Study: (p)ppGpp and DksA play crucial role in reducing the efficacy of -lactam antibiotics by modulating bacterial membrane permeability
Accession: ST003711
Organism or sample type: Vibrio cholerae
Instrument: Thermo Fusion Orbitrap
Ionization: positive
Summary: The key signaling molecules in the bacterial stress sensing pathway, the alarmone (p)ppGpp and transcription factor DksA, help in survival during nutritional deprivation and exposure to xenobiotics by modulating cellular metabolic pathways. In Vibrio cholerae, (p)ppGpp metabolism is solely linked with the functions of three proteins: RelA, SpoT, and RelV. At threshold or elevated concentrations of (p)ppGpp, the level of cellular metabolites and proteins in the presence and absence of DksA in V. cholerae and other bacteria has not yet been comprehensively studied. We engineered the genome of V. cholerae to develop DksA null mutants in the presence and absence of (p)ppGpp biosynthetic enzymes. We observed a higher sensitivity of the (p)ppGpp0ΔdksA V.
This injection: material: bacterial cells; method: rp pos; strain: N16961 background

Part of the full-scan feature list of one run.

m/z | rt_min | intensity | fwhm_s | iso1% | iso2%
345.1949 | 11.99 | 1.3e4 | 41 | - | -
764.4303 | 11.99 | 1.2e4 | 11 | - | -
175.9852 | 11.99 | 1.0e4 | 82 | - | -
118.9903 | 11.99 | 9.3e3 | 28 | - | -
121.9887 | 11.99 | 9.1e3 | 37 | - | -
357.1472 | 11.99 | 7.0e3 | 11 | - | -
158.9630 | 12.02 | 2.9e4 | 32 | - | -
70.9806 | 12.02 | 2.3e4 | 43 | - | -
174.9756 | 12.02 | 2.2e4 | 30 | - | -
285.1911 | 12.02 | 2.2e4 | 71 | - | -
160.9600 | 12.02 | 1.9e4 | 34 | - | -
176.9744 | 12.02 | 1.6e4 | 34 | - | -
167.1066 | 12.02 | 1.2e4 | 30 | - | -
257.1360 | 12.02 | 1.0e4 | 59 | - | -
252.9612 | 12.02 | 8.8e3 | 23 | - | -
197.0178 | 12.02 | 7.2e3 | 21 | - | -
325.1353 | 12.02 | 7.0e3 | 32 | - | -
203.1431 | 12.02 | 6.9e3 | 48 | - | -
142.9494 | 12.04 | 3.9e4 | 32 | 19 | 77
255.0588 | 12.04 | 3.6e4 | 34 | - | -
359.2105 | 12.04 | 2.1e4 | 36 | - | -
136.0043 | 12.04 | 1.8e4 | 39 | - | -
143.9969 | 12.04 | 1.5e4 | 41 | - | -
88.9527 | 12.04 | 1.2e4 | 34 | - | -
442.3010 | 12.04 | 1.2e4 | 67 | - | -
193.1199 | 12.04 | 1.1e4 | 62 | - | -
199.0941 | 12.04 | 1.1e4 | 41 | - | -
175.0359 | 12.04 | 1.0e4 | 21 | - | -
271.0328 | 12.04 | 9.8e3 | 25 | - | -
371.1742 | 12.04 | 8.9e3 | 27 | - | -
317.1272 | 12.04 | 8.8e3 | 32 | - | -
246.9439 | 12.04 | 8.8e3 | 27 | - | -
203.0591 | 12.04 | 8.4e3 | 43 | - | -
241.2046 | 12.04 | 8.3e3 | 20 | - | -
152.9472 | 12.04 | 7.8e3 | 25 | - | -
341.3051 | 12.04 | 6.7e3 | 37 | - | -
123.0033 | 12.07 | 3.6e4 | 34 | - | -
117.9893 | 12.07 | 3.0e4 | 41 | - | -
255.1721 | 12.07 | 2.6e4 | 44 | - | -
240.1651 | 12.07 | 1.8e4 | 69 | - | -
167.0227 | 12.07 | 1.7e4 | 28 | - | -
153.0071 | 12.07 | 1.7e4 | 48 | - | -
162.9588 | 12.07 | 1.4e4 | 36 | - | -
277.0959 | 12.07 | 1.3e4 | 37 | - | -
301.1326 | 12.07 | 1.3e4 | 30 | - | -
197.1148 | 12.07 | 1.3e4 | 71 | - | -
118.9820 | 12.07 | 1.1e4 | 37 | - | -
642.7431 | 12.07 | 1.1e4 | 12 | - | -
482.3243 | 12.07 | 9.4e3 | 12 | - | -
131.0016 | 12.07 | 9.0e3 | 30 | - | -
102.0093 | 12.07 | 8.6e3 | 36 | - | -
137.0296 | 12.07 | 8.4e3 | 94 | - | -
224.9663 | 12.07 | 7.9e3 | 16 | - | -
394.3470 | 12.07 | 7.2e3 | 66 | - | -
179.0226 | 12.07 | 6.4e3 | 18 | - | -
225.1464 | 12.07 | 5.9e3 | 39 | - | -
85.9632 | 12.07 | 5.8e3 | 16 | - | -
263.9340 | 12.07 | 5.8e3 | 16 | - | -
223.0965 | 12.07 | 5.2e3 | 23 | - | -
172.9787 | 12.10 | 4.0e4 | 30 | - | -
376.2596 | 12.10 | 2.0e4 | 41 | - | -
71.9520 | 12.10 | 1.4e4 | 37 | - | -
219.0275 | 12.10 | 1.2e4 | 32 | - | -
141.0910 | 12.10 | 1.2e4 | 39 | - | -
236.9151 | 12.10 | 7.9e3 | 21 | - | -
81.0530 | 12.10 | 5.6e3 | 80 | - | -
187.0014 | 12.10 | 5.5e3 | 25 | - | -
113.0190 | 12.13 | 1.7e4 | 48 | - | -
140.0319 | 12.13 | 1.6e4 | 51 | - | -
181.0020 | 12.13 | 1.0e4 | 53 | - | -
302.1444 | 12.13 | 7.9e3 | 60 | - | -
238.9455 | 12.13 | 6.5e3 | 9 | - | -
173.9615 | 12.13 | 5.2e3 | 12 | - | -
213.1482 | 12.13 | 4.6e3 | 11 | - | -
441.2976 | 12.16 | 3.9e4 | 64 | - | -
256.0792 | 12.16 | 1.3e4 | 43 | - | -
217.0384 | 12.16 | 8.5e3 | 41 | - | -
179.1043 | 12.16 | 6.9e3 | 28 | - | -
137.0767 | 12.16 | 4.1e3 | 11 | - | -
141.0312 | 12.16 | 4.0e3 | 12 | - | -
221.1536 | 12.19 | 3.8e4 | 30 | - | -
157.0836 | 12.19 | 2.8e4 | 89 | - | -
310.2070 | 12.19 | 1.9e4 | 69 | - | -
313.1987 | 12.19 | 5.8e3 | 28 | - | -
159.9823 | 12.22 | 1.2e4 | 50 | - | -
306.2429 | 12.22 | 5.2e3 | 14 | - | -
137.0578 | 12.22 | 4.7e3 | 20 | - | -
299.1983 | 12.25 | 1.4e4 | 41 | - | -
107.9669 | 12.25 | 1.2e4 | 55 | - | -
144.1020 | 12.25 | 7.3e3 | 46 | - | -
205.0119 | 12.28 | 1.6e4 | 55 | - | -
192.0084 | 12.28 | 7.7e3 | 50 | - | -
213.1477 | 12.28 | 4.4e3 | 11 | - | -
313.2140 | 12.31 | 2.0e4 | 44 | - | -
139.0546 | 12.31 | 1.3e4 | 48 | - | -
241.2050 | 12.31 | 7.5e3 | 41 | - | -
295.0093 | 12.31 | 6.2e3 | 9 | - | -
303.2017 | 12.31 | 5.6e3 | 11 | - | -
175.1104 | 12.31 | 4.4e3 | 14 | - | -
213.0006 | 12.34 | 1.1e4 | 48 | - | -
195.1016 | 12.34 | 5.1e3 | 41 | - | -
135.0233 | 12.37 | 3.1e4 | 53 | - | -
317.1151 | 12.37 | 4.7e3 | 20 | - | -
142.0863 | 12.37 | 4.0e3 | 39 | - | -
325.1776 | 12.40 | 1.2e4 | 37 | - | -
305.1904 | 12.40 | 7.1e3 | 44 | - | -
270.2509 | 12.40 | 4.4e3 | 25 | - | -
477.1463 | 12.43 | 3.1e4 | 82 | - | -
107.0284 | 12.43 | 7.5e3 | 43 | - | -
234.9461 | 12.43 | 7.4e3 | 91 | - | -
224.9563 | 12.43 | 4.3e3 | 14 | - | -
247.1121 | 12.43 | 4.2e3 | 23 | - | -
136.9896 | 12.46 | 2.4e4 | 60 | - | -
175.9884 | 12.46 | 7.7e3 | 37 | - | -
164.1363 | 12.46 | 5.3e3 | 14 | - | -
216.1288 | 12.46 | 3.7e3 | 11 | - | -
167.1066 | 12.49 | 1.5e4 | 28 | - | -
128.1071 | 12.52 | 6.5e3 | 66 | - | -
104.0707 | 12.52 | 5.4e3 | 43 | - | -
178.0355 | 12.52 | 4.1e3 | 12 | - | -
141.0910 | 12.55 | 1.3e4 | 12 | - | -
173.0786 | 12.55 | 6.6e3 | 44 | - | -
226.1590 | 12.55 | 5.5e3 | 34 | - | -
146.9740 | 12.55 | 5.3e3 | 14 | - | -
280.0968 | 12.55 | 4.8e3 | 41 | - | -
185.0808 | 12.55 | 4.6e3 | 25 | - | -
115.0867 | 12.55 | 4.4e3 | 37 | - | -
115.0383 | 12.55 | 3.9e3 | 14 | - | -
286.9324 | 12.55 | 3.5e3 | 18 | - | -
129.0542 | 12.61 | 8.0e3 | 34 | - | -
102.0092 | 12.61 | 5.6e3 | 7 | - | -
197.1172 | 12.61 | 4.8e3 | 32 | - | -
115.0386 | 12.61 | 4.3e3 | 12 | - | -
274.9386 | 12.61 | 4.0e3 | 12 | - | -
150.0059 | 12.64 | 1.5e4 | 55 | - | -
231.0112 | 12.64 | 6.8e3 | 35 | - | -
117.9712 | 12.64 | 3.9e3 | 18 | - | -
168.0080 | 12.67 | 9.5e3 | 69 | - | -
478.1466 | 12.67 | 9.1e3 | 98 | - | -
597.6782 | 12.67 | 5.3e3 | 43 | - | -
149.9974 | 12.70 | 1.7e4 | 78 | - | -
173.9615 | 12.70 | 6.2e3 | 14 | - | -
205.1223 | 12.70 | 6.1e3 | 57 | - | -
195.0992 | 12.70 | 5.0e3 | 59 | - | -
252.1887 | 12.70 | 4.9e3 | 12 | - | -
110.1046 | 12.70 | 4.4e3 | 9 | - | -
167.0685 | 12.70 | 4.0e3 | 53 | - | -
196.0029 | 12.72 | 1.2e4 | 53 | - | -
165.0910 | 12.72 | 1.2e4 | 43 | - | -
217.0319 | 12.72 | 1.0e4 | 50 | - | -
173.0793 | 12.72 | 5.8e3 | 62 | - | -
243.1955 | 12.72 | 5.6e3 | 27 | - | -
594.1581 | 12.72 | 5.0e3 | 61 | - | -
267.2319 | 12.72 | 4.8e3 | 46 | - | -
104.0343 | 12.72 | 4.8e3 | 23 | - | -
179.1056 | 12.72 | 4.8e3 | 28 | - | -
242.2196 | 12.72 | 4.8e3 | 21 | - | -
138.0550 | 12.72 | 4.4e3 | 21 | - | -
392.2878 | 12.72 | 4.3e3 | 14 | - | -
167.1066 | 12.75 | 1.5e4 | 18 | - | -
164.1362 | 12.75 | 5.3e3 | 23 | - | -
133.9599 | 12.75 | 5.0e3 | 34 | - | -
223.0966 | 12.75 | 4.8e3 | 43 | - | -
194.1468 | 12.75 | 4.8e3 | 55 | - | -
133.9607 | 12.75 | 4.5e3 | 28 | - | -
241.1799 | 12.78 | 6.2e3 | 48 | - | -
267.1955 | 12.78 | 4.5e3 | 9 | - | -
206.0668 | 12.78 | 4.4e3 | 43 | - | -
352.2823 | 12.78 | 3.9e3 | 18 | - | -
284.9286 | 12.81 | 6.7e3 | 94 | - | -
257.2112 | 12.81 | 6.1e3 | 98 | - | -
129.0546 | 12.81 | 5.5e3 | 25 | - | -
250.2013 | 12.84 | 6.2e3 | 80 | - | -
142.9494 | 12.84 | 5.0e3 | 11 | - | -
95.0605 | 12.84 | 4.3e3 | 36 | - | -
167.1066 | 12.87 | 1.4e4 | 14 | - | -
479.1434 | 12.87 | 6.7e3 | 64 | - | -
341.3051 | 12.87 | 6.0e3 | 45 | - | -
165.1638 | 12.87 | 5.1e3 | 21 | - | -
117.1024 | 12.87 | 4.2e3 | 25 | - | -
183.1015 | 12.90 | 1.1e4 | 62 | - | -
225.1483 | 12.90 | 5.0e3 | 14 | - | -
191.1795 | 12.90 | 4.5e3 | 16 | - | -
71.9520 | 12.90 | 3.5e3 | 21 | - | -
262.9831 | 12.93 | 6.5e3 | 28 | - | -
208.0029 | 12.93 | 5.1e3 | 9 | - | -
165.0910 | 12.96 | 1.3e4 | 14 | - | -
143.0816 | 12.99 | 5.6e3 | 61 | - | -
272.2302 | 12.99 | 5.2e3 | 27 | - | -
115.0388 | 13.02 | 8.8e3 | 20 | - | -
165.1387 | 13.02 | 5.5e3 | 12 | - | -
145.0860 | 13.02 | 5.2e3 | 30 | - | -
141.0659 | 13.02 | 4.8e3 | 27 | - | -
231.0112 | 13.02 | 4.7e3 | 14 | - | -
267.2319 | 13.05 | 5.7e3 | 29 | - | -
158.0812 | 13.05 | 5.4e3 | 27 | - | -
112.0758 | 13.05 | 5.4e3 | 62 | - | -
117.0547 | 13.08 | 4.4e3 | 30 | - | -
332.2796 | 13.11 | 5.2e3 | 20 | - | -
129.0659 | 13.11 | 5.0e3 | 39 | - | -
112.0839 | 13.11 | 4.4e3 | 18 | - | -
139.0503 | 13.11 | 3.9e3 | 9 | - | -
220.1777 | 13.11 | 3.7e3 | 12 | - | -
153.0547 | 13.14 | 4.0e3 | 13 | - | -
253.1800 | 13.14 | 3.4e3 | 20 | - | -
199.0943 | 13.17 | 5.3e3 | 18 | - | -
265.2164 | 13.17 | 4.7e3 | 11 | - | -
243.1955 | 13.17 | 4.7e3 | 23 | - | -
267.1956 | 13.20 | 5.3e3 | 50 | - | -
464.1307 | 13.20 | 5.1e3 | 13 | - | -
144.1020 | 13.20 | 4.8e3 | 27 | - | -
134.9588 | 13.20 | 4.8e3 | 20 | - | -
203.1431 | 13.20 | 4.5e3 | 20 | - | -
141.0910 | 13.23 | 1.6e4 | 57 | - | -
129.0543 | 13.23 | 8.4e3 | 13 | - | -
160.0969 | 13.23 | 6.6e3 | 91 | - | -
119.0704 | 13.23 | 5.9e3 | 52 | - | -
95.0493 | 13.26 | 5.2e3 | 36 | - | -
394.3470 | 13.26 | 4.9e3 | 20 | - | -
175.0966 | 13.26 | 3.9e3 | 14 | - | -
183.1015 | 13.29 | 1.1e4 | 23 | - | -
238.0790 | 13.29 | 6.0e3 | 92 | - | -
226.1591 | 13.29 | 5.9e3 | 34 | - | -
165.0910 | 13.32 | 2.1e4 | 23 | - | -
242.2196 | 13.32 | 4.8e3 | 41 | - | -
138.0550 | 13.32 | 4.4e3 | 13 | - | -
207.1371 | 13.32 | 4.2e3 | 14 | - | -
173.9615 | 13.32 | 3.9e3 | 30 | - | -
172.1413 | 13.35 | 5.7e3 | 66 | - | -
289.2375 | 13.35 | 4.5e3 | 11 | - | -
129.0545 | 13.38 | 7.4e3 | 11 | - | -
270.2146 | 13.38 | 3.8e3 | 22 | - | -
130.1308 | 13.38 | 3.2e3 | 11 | - | -
183.1014 | 13.41 | 8.5e3 | 11 | - | -
141.0547 | 13.41 | 5.1e3 | 20 | - | -
293.2880 | 13.41 | 4.7e3 | 23 | - | -
115.0867 | 13.41 | 4.4e3 | 13 | - | -
199.0966 | 13.41 | 3.8e3 | 11 | - | -
150.1125 | 13.44 | 4.2e3 | 12 | - | -
430.0887 | 13.47 | 6.1e3 | 25 | - | -
136.0758 | 13.47 | 6.0e3 | 87 | - | -
479.1434 | 13.47 | 5.1e3 | 16 | - | -
521.1362 | 13.47 | 4.9e3 | 19 | - | -
329.0053 | 13.47 | 3.9e3 | 27 | - | -
117.0740 | 13.53 | 3.9e3 | 14 | - | -
104.0707 | 13.56 | 6.9e3 | 34 | - | -
197.1172 | 13.56 | 5.6e3 | 36 | - | -
226.1591 | 13.56 | 5.4e3 | 25 | - | -
158.0812 | 13.56 | 4.5e3 | 16 | - | -
137.0296 | 13.56 | 4.5e3 | 21 | - | -
189.1122 | 13.56 | 4.5e3 | 36 | - | -
81.0449 | 13.56 | 4.1e3 | 27 | - | -
177.1275 | 13.56 | 3.4e3 | 11 | - | -
181.0844 | 13.59 | 4.4e3 | 12 | - | -
201.1850 | 13.62 | 6.4e3 | 23 | - | -
373.0807 | 13.62 | 4.9e3 | 21 | - | -
103.9782 | 13.62 | 4.4e3 | 16 | - | -
214.1883 | 13.62 | 4.3e3 | 11 | - | -
187.1693 | 13.62 | 3.7e3 | 14 | - | -
179.1060 | 13.64 | 5.9e3 | 18 | - | -
144.1101 | 13.64 | 3.4e3 | 16 | - | -
165.1638 | 13.67 | 4.8e3 | 32 | - | -
175.0965 | 13.67 | 3.7e3 | 9 | - | -
117.9894 | 13.73 | 4.1e3 | 7 | - | -
594.1579 | 13.76 | 5.9e3 | 11 | - | -
194.1621 | 13.76 | 4.1e3 | 21 | - | -
107.0493 | 13.76 | 3.9e3 | 18 | - | -
449.1218 | 13.79 | 4.9e3 | 11 | - | -
207.2108 | 13.79 | 4.1e3 | 21 | - | -
165.0910 | 13.82 | 2.6e4 | 28 | - | -
219.2108 | 13.82 | 4.1e3 | 11 | - | -
162.9914 | 13.85 | 3.4e4 | 14 | - | -
129.0546 | 13.85 | 7.2e3 | 12 | - | -
226.0976 | 13.85 | 5.1e3 | 7 | - | -
